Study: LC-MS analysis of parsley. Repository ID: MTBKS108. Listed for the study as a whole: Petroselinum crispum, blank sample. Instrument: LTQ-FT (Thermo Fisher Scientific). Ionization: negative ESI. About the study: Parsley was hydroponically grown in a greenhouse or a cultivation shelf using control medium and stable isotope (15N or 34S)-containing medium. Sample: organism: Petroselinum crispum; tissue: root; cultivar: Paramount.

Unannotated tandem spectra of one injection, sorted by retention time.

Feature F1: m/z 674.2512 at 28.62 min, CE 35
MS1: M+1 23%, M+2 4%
{"ions": {"325.076": 8, "334.269": 10, "380.136": 100, "460.310": 16, "471.541": 6, "509.210": 10, "584.276": 8, "588.068": 18, "612.993": 21, "629.818": 5, "630.514": 4, "638.272": 3, "655.336": 10, "656.440": 3}}

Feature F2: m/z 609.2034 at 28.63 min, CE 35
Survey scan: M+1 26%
{"ions": {"249.181": 27, "367.028": 21, "377.317": 24, "443.433": 24, "463.393": 63, "476.406": 100, "491.387": 35, "546.061": 21, "564.597": 45, "565.335": 56, "569.365": 34, "572.341": 24, "591.712": 81, "592.720": 31}}

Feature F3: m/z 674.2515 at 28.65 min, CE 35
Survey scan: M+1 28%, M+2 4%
{"ions": {"271.020": 13, "350.406": 36, "380.350": 100, "509.307": 30, "511.437": 17, "540.424": 20, "557.501": 18, "588.612": 41, "611.555": 48, "636.245": 12, "638.050": 20, "647.264": 43, "655.478": 60, "656.445": 23}}

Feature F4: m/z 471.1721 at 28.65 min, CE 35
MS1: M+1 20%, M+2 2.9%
{"ions": {"157.033": 16, "160.874": 16, "175.013": 20, "295.246": 41, "342.252": 52, "356.327": 8, "381.202": 5, "409.142": 6, "411.374": 40, "425.184": 12, "427.316": 15, "433.254": 59, "435.355": 15, "453.346": 100}}

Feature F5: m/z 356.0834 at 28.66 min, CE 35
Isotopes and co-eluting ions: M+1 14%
{"ions": {"175.912": 8, "193.202": 4, "223.043": 6, "249.019": 100, "267.272": 6, "278.302": 4, "291.042": 7, "292.098": 7, "292.865": 90, "294.926": 8, "316.083": 11, "320.104": 16, "337.262": 5, "338.330": 3}}

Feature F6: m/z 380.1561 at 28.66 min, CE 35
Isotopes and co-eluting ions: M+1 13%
{"ions": {"143.126": 1, "146.012": 45, "161.042": 2, "200.112": 3, "218.202": 4, "241.079": 16, "260.314": 1, "263.120": 3, "290.222": 16, "308.224": 70, "334.177": 1, "362.286": 100}}

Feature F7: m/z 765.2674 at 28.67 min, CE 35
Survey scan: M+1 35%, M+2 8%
{"ions": {"471.289": 100, "565.541": 6, "571.225": 13, "576.483": 10, "603.738": 10, "647.074": 7, "662.706": 8, "679.179": 14, "703.123": 12, "713.091": 5, "720.146": 7, "721.335": 21, "731.718": 6, "747.292": 13}}

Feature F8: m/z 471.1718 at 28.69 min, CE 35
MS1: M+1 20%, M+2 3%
{"ions": {"156.954": 7, "160.997": 10, "174.950": 18, "180.071": 9, "295.126": 27, "335.313": 6, "342.142": 38, "409.187": 14, "411.228": 33, "424.923": 14, "427.256": 10, "433.219": 31, "435.346": 17, "453.327": 100}}

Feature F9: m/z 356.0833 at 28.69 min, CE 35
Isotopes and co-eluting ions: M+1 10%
{"ions": {"161.027": 1, "221.176": 1, "248.941": 98, "267.130": 1, "269.101": 1, "290.126": 2, "291.965": 12, "292.746": 100, "309.343": 3, "310.053": 2, "311.245": 2, "320.241": 10, "338.085": 6, "339.296": 1}}

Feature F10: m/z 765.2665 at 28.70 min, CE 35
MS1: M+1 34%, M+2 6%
{"ions": {"407.349": 12, "452.255": 10, "469.166": 11, "471.188": 56, "471.813": 9, "549.156": 9, "553.412": 23, "570.130": 12, "685.326": 16, "720.562": 15, "721.340": 51, "731.241": 10, "744.990": 15, "747.510": 100}}

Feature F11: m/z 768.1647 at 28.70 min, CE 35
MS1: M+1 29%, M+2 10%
{"ions": {"407.253": 4, "573.393": 5, "605.319": 12, "621.222": 5, "639.193": 28, "672.369": 4, "684.364": 7, "690.409": 8, "698.182": 5, "702.320": 8, "716.254": 32, "732.284": 8, "734.250": 55, "750.224": 100}}

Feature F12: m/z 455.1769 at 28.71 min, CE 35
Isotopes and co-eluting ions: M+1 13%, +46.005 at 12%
{"ions": {"157.030": 8, "161.005": 17, "175.031": 19, "279.218": 73, "337.286": 15, "339.240": 33, "368.015": 7, "369.188": 23, "375.131": 8, "393.277": 8, "395.250": 56, "409.134": 100, "419.387": 9, "437.390": 64}}

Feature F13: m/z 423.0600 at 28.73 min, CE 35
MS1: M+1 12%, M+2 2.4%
{"ions": {"118.976": 3, "135.062": 1, "181.068": 5, "198.969": 100, "214.952": 32, "241.118": 1, "242.969": 19, "259.138": 2, "261.018": 90, "303.112": 2, "343.149": 10, "376.937": 2, "379.014": 4, "405.253": 1}}

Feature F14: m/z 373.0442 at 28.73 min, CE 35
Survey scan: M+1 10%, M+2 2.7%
{"ions": {"287.070": 48, "329.091": 100, "355.180": 4}}

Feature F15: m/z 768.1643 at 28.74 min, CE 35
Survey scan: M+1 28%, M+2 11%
{"ions": {"518.189": 6, "573.322": 5, "587.330": 7, "605.188": 18, "639.240": 24, "672.324": 6, "684.349": 9, "690.240": 7, "698.378": 6, "702.340": 8, "716.331": 35, "732.283": 7, "734.320": 55, "750.186": 100}}

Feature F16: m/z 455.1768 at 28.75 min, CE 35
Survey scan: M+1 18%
{"ions": {"161.061": 26, "175.012": 35, "279.303": 69, "290.276": 14, "337.258": 18, "339.057": 42, "369.311": 13, "375.384": 11, "393.280": 11, "395.268": 51, "409.190": 100, "411.083": 8, "419.344": 22, "437.374": 95}}

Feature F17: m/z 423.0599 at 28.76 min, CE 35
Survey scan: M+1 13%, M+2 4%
{"ions": {"118.887": 2, "162.975": 1, "181.088": 5, "198.999": 88, "215.061": 27, "242.912": 20, "259.008": 1, "261.009": 100, "303.205": 3, "343.238": 10, "378.994": 3}}

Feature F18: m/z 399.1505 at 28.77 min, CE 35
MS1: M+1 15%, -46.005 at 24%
{"ions": {"353.294": 100}}

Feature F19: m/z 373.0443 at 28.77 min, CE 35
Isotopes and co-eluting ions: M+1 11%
{"ions": {"287.170": 53, "329.104": 100, "355.096": 4}}

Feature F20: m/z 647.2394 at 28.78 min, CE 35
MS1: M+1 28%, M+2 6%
{"ions": {"250.212": 20, "292.865": 43, "354.299": 97, "446.413": 20, "468.114": 44, "483.419": 42, "517.227": 30, "539.229": 21, "562.206": 28, "564.309": 29, "576.236": 17, "603.987": 100, "629.862": 16, "630.719": 39}}

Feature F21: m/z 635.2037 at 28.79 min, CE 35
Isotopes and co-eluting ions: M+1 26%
{"ions": {"248.951": 7, "293.920": 1, "341.198": 100, "453.208": 1, "459.298": 8, "471.303": 2, "529.159": 4, "549.242": 2, "551.254": 1, "615.625": 2, "616.454": 2, "617.365": 4, "618.052": 1, "625.801": 1}}

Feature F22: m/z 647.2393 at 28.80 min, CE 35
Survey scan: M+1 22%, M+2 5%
{"ions": {"250.202": 31, "292.873": 21, "294.048": 26, "354.192": 69, "405.300": 21, "437.946": 39, "482.106": 55, "483.075": 100, "504.230": 34, "562.290": 62, "572.993": 48, "602.534": 33, "604.450": 89, "628.143": 28}}

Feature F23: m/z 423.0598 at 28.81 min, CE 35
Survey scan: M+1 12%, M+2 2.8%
{"ions": {"180.991": 5, "182.118": 2, "198.986": 86, "200.083": 26, "215.008": 35, "216.095": 9, "242.885": 19, "243.987": 6, "261.014": 100, "262.057": 30, "343.244": 7, "344.255": 4, "379.239": 2, "405.305": 2}}

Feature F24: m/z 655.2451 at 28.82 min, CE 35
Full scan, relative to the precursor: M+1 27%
{"ions": {"293.010": 22, "307.226": 11, "361.230": 100, "376.190": 32, "479.260": 15, "490.167": 21, "504.363": 11, "540.040": 10, "569.194": 30, "595.205": 12, "609.205": 13, "610.436": 12, "611.181": 24, "637.346": 11}}

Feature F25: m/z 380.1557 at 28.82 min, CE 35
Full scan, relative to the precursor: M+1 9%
{"ions": {"145.968": 45, "161.004": 2, "200.129": 3, "218.189": 3, "240.978": 4, "263.088": 3, "290.100": 14, "308.171": 57, "334.380": 1, "362.237": 100}}

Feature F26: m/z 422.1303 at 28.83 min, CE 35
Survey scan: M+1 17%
{"ions": {"118.980": 2, "162.980": 1, "181.050": 7, "198.949": 87, "214.985": 34, "242.965": 11, "258.928": 2, "261.015": 100, "303.027": 6, "343.200": 7, "376.211": 1, "379.079": 3, "383.378": 1}}

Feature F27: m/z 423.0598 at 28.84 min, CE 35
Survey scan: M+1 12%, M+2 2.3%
{"ions": {"181.014": 6, "198.967": 89, "200.043": 16, "214.946": 25, "216.040": 6, "242.964": 16, "243.994": 3, "261.039": 100, "262.035": 18, "303.157": 2, "343.299": 7, "344.305": 2, "379.161": 3, "405.194": 1}}

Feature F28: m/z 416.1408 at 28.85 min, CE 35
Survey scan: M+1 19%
{"ions": {"249.201": 35, "253.153": 10, "263.120": 10, "280.827": 18, "306.084": 100, "328.389": 11, "329.281": 13, "330.168": 8, "370.118": 72, "372.193": 21, "378.314": 7, "380.312": 90, "396.330": 34, "398.180": 32}}

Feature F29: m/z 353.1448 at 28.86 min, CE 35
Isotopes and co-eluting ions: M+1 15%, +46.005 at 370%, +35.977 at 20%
{"ions": {"112.946": 2, "130.975": 2, "158.841": 2, "160.966": 7, "171.092": 2, "189.156": 4, "221.085": 100, "233.148": 1, "249.157": 1, "262.144": 5, "265.093": 2, "293.083": 3, "306.718": 1, "335.215": 1}}

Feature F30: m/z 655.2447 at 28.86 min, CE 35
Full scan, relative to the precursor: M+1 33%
{"ions": {"276.201": 14, "293.071": 26, "353.339": 23, "361.213": 100, "376.113": 35, "377.370": 38, "504.492": 35, "520.977": 13, "540.524": 44, "567.206": 21, "609.199": 52, "611.404": 44, "618.489": 45, "637.313": 52}}

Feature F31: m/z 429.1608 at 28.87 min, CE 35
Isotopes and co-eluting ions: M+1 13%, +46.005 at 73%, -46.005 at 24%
{"ions": {"264.074": 5, "343.266": 3, "383.160": 100, "385.230": 9, "400.939": 2}}

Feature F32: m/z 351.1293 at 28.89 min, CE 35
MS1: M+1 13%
{"ions": {"127.022": 11, "129.024": 3, "142.972": 2, "160.914": 2, "171.003": 21, "186.950": 1, "189.050": 100, "231.163": 6, "261.089": 29, "291.124": 95, "305.111": 13, "306.998": 3, "321.319": 3, "333.223": 4}}

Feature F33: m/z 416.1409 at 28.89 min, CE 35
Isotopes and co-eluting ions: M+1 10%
{"ions": {"236.220": 33, "240.991": 52, "249.993": 53, "306.134": 41, "327.786": 41, "330.039": 30, "353.236": 55, "354.228": 81, "368.762": 42, "370.264": 80, "372.285": 81, "380.273": 94, "396.400": 52, "398.249": 100}}

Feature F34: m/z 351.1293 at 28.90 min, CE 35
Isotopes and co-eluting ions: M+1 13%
{"ions": {"126.976": 3, "161.072": 10, "171.011": 2, "189.099": 10, "190.969": 2, "221.060": 100, "233.100": 2, "260.929": 1, "262.020": 9, "265.006": 3, "293.258": 3, "307.170": 3, "333.102": 1, "335.196": 3}}

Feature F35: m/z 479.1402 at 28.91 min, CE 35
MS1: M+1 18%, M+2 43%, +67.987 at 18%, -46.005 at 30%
{"ions": {"350.161": 9, "351.228": 12, "369.278": 11, "383.239": 14, "393.167": 12, "394.005": 9, "395.104": 22, "399.148": 15, "413.283": 16, "417.239": 15, "427.255": 11, "433.164": 100, "435.267": 13, "461.167": 100}}

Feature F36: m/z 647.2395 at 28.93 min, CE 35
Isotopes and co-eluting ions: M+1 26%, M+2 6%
{"ions": {"248.923": 19, "292.914": 21, "353.240": 100, "396.211": 5, "480.966": 9, "482.279": 54, "494.980": 7, "532.150": 8, "561.180": 11, "567.365": 5, "603.287": 14, "610.885": 6, "628.761": 17, "629.586": 5}}

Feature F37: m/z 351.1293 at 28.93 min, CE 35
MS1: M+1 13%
{"ions": {"127.036": 11, "129.013": 2, "143.008": 1, "161.074": 1, "171.079": 25, "189.096": 100, "231.117": 11, "260.992": 30, "291.194": 93, "305.164": 7, "306.977": 3, "321.069": 1, "322.719": 1, "333.159": 3}}

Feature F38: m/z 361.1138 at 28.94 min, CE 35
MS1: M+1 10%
{"ions": {"138.151": 6, "153.020": 66, "154.999": 15, "160.995": 18, "198.187": 6, "199.049": 10, "202.941": 11, "207.189": 19, "232.187": 10, "291.102": 6, "314.893": 100, "317.087": 24, "319.329": 6, "343.214": 31}}

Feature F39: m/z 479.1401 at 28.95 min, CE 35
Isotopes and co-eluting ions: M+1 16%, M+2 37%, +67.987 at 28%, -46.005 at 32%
{"ions": {"316.138": 12, "317.226": 8, "350.114": 8, "351.183": 7, "367.026": 7, "391.167": 13, "395.149": 17, "399.073": 10, "433.100": 100, "434.174": 9, "435.253": 17, "443.368": 12, "460.064": 14, "461.191": 53}}

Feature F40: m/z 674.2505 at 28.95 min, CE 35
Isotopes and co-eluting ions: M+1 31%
{"ions": {"254.266": 13, "351.171": 18, "370.292": 12, "380.290": 25, "380.896": 11, "424.300": 32, "486.137": 22, "513.386": 18, "520.637": 12, "538.097": 22, "538.803": 11, "613.638": 17, "631.157": 16, "657.256": 100}}

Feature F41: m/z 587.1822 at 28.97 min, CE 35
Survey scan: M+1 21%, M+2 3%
{"ions": {"207.089": 12, "209.171": 2, "225.080": 2, "248.935": 100, "292.716": 74, "351.068": 22, "409.284": 2, "433.363": 3, "499.342": 4, "500.521": 4, "525.099": 6, "540.999": 3, "543.385": 7, "569.449": 12}}

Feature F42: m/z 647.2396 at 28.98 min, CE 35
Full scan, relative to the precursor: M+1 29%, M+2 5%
{"ions": {"207.187": 16, "249.128": 75, "271.058": 12, "292.035": 34, "292.896": 22, "294.931": 15, "352.184": 15, "353.239": 100, "396.067": 17, "406.413": 16, "407.205": 26, "437.937": 18, "482.248": 29, "565.537": 17}}

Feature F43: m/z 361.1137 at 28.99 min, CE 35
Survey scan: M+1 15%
{"ions": {"135.056": 3, "152.997": 37, "161.040": 14, "179.035": 5, "199.032": 7, "207.128": 16, "231.186": 3, "254.955": 3, "273.180": 5, "281.320": 3, "298.979": 3, "315.005": 100, "316.948": 21, "343.254": 10}}

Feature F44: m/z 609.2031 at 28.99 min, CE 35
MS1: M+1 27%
{"ions": {"271.273": 60, "306.131": 41, "308.115": 40, "315.029": 100, "417.502": 36, "487.657": 72, "488.550": 49, "489.465": 94, "521.240": 53, "529.342": 43, "562.648": 67, "563.522": 94, "565.298": 70, "591.449": 58}}

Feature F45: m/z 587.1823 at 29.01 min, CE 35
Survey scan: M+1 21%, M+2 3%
{"ions": {"207.135": 4, "248.888": 100, "351.159": 8, "362.222": 3, "385.287": 2, "388.346": 2, "411.319": 2, "423.204": 1, "454.248": 3, "471.154": 2, "500.198": 3, "541.351": 4, "543.233": 2, "569.406": 12}}

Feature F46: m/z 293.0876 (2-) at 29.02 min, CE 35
{"ions": {"127.997": 1, "137.015": 1, "138.070": 5, "160.978": 1, "164.106": 19, "170.611": 1, "183.106": 2, "184.318": 1, "231.247": 2, "247.058": 7, "248.951": 22, "250.227": 7, "251.115": 1, "275.109": 100}}

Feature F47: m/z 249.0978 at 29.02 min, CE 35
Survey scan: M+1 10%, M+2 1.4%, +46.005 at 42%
{"ions": {"89.074": 4, "121.082": 11, "128.026": 8, "150.996": 4, "160.962": 100, "184.946": 5, "213.173": 19, "216.992": 15, "219.191": 8, "234.023": 16}}

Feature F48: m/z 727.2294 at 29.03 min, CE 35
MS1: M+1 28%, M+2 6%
{"ions": {"292.818": 1, "301.088": 3, "433.288": 100, "667.194": 1, "709.266": 7}}

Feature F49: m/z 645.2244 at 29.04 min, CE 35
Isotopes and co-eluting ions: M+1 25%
{"ions": {"253.959": 9, "258.238": 16, "351.196": 100, "399.255": 33, "435.805": 26, "455.534": 13, "475.767": 36, "477.268": 15, "530.227": 33, "559.175": 58, "583.458": 16, "601.238": 100, "609.627": 11, "627.126": 99}}

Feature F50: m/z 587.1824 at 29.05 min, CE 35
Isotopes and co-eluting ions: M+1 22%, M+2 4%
{"ions": {"249.238": 100, "249.984": 42, "292.773": 79, "293.762": 77, "351.318": 49, "429.328": 16, "496.387": 26, "501.665": 23, "508.113": 10, "539.718": 24, "543.817": 22, "544.438": 42, "556.334": 12, "569.840": 70}}

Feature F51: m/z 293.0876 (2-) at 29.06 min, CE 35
{"ions": {"92.974": 4, "119.786": 6, "120.851": 8, "128.028": 13, "138.051": 7, "203.956": 11, "213.202": 11, "225.174": 5, "246.973": 8, "249.176": 55, "251.184": 7, "256.510": 4, "275.143": 100, "277.775": 5}}

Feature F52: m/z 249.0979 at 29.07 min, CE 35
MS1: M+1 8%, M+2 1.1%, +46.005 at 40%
{"ions": {"121.111": 7, "125.035": 6, "128.033": 5, "149.069": 6, "151.030": 5, "161.098": 100, "162.194": 10, "186.950": 23, "188.868": 11, "203.196": 22, "205.181": 65, "229.214": 3, "231.159": 48, "234.255": 9}}

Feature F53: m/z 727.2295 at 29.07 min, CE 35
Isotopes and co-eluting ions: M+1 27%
{"ions": {"248.797": 1, "292.902": 1, "301.117": 2, "404.837": 1, "433.203": 100, "434.168": 2, "623.184": 1, "709.169": 13, "710.251": 5}}

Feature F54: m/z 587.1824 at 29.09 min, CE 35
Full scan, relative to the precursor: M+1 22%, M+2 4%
{"ions": {"248.996": 100, "250.082": 45, "293.922": 45, "362.997": 5, "401.302": 9, "453.544": 6, "457.860": 6, "492.374": 6, "495.425": 4, "501.239": 5, "502.205": 7, "544.094": 25, "569.086": 10, "570.427": 27}}

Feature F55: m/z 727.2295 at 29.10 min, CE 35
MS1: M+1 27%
{"ions": {"249.001": 2, "301.210": 2, "405.144": 1, "433.234": 100, "709.238": 8, "710.357": 2}}

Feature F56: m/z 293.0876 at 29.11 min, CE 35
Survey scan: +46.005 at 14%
{"ions": {"89.113": 9, "133.032": 7, "147.040": 7, "147.903": 14, "161.146": 14, "163.875": 6, "191.186": 15, "233.192": 18, "235.954": 21, "248.818": 8, "251.198": 100, "258.944": 12, "264.952": 7, "277.235": 14}}

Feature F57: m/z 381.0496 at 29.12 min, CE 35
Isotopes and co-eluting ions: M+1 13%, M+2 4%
{"ions": {"146.063": 1, "152.980": 1, "180.984": 1, "223.049": 1, "240.986": 100, "308.222": 3, "321.093": 1, "335.210": 5, "362.133": 2, "363.213": 1}}

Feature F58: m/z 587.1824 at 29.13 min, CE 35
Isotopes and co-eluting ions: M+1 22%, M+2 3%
{"ions": {"241.052": 11, "248.981": 32, "250.897": 34, "293.137": 22, "461.499": 27, "471.842": 17, "474.259": 17, "491.966": 25, "542.734": 10, "544.007": 19, "545.258": 37, "569.222": 14, "571.302": 100, "579.450": 16}}

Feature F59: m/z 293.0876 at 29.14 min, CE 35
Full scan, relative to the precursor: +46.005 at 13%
{"ions": {"113.019": 23, "138.984": 13, "176.841": 16, "207.212": 28, "207.934": 18, "231.971": 23, "234.854": 100, "249.006": 64, "251.075": 52, "264.940": 17, "267.175": 49, "275.233": 17, "275.979": 55, "277.065": 67}}

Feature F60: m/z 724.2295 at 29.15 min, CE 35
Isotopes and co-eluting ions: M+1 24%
{"ions": {"220.103": 12, "231.983": 5, "261.831": 1, "280.013": 13, "300.135": 1, "310.104": 11, "412.046": 23, "430.087": 100, "633.318": 1, "637.940": 1, "690.276": 1, "705.363": 3, "706.267": 4}}
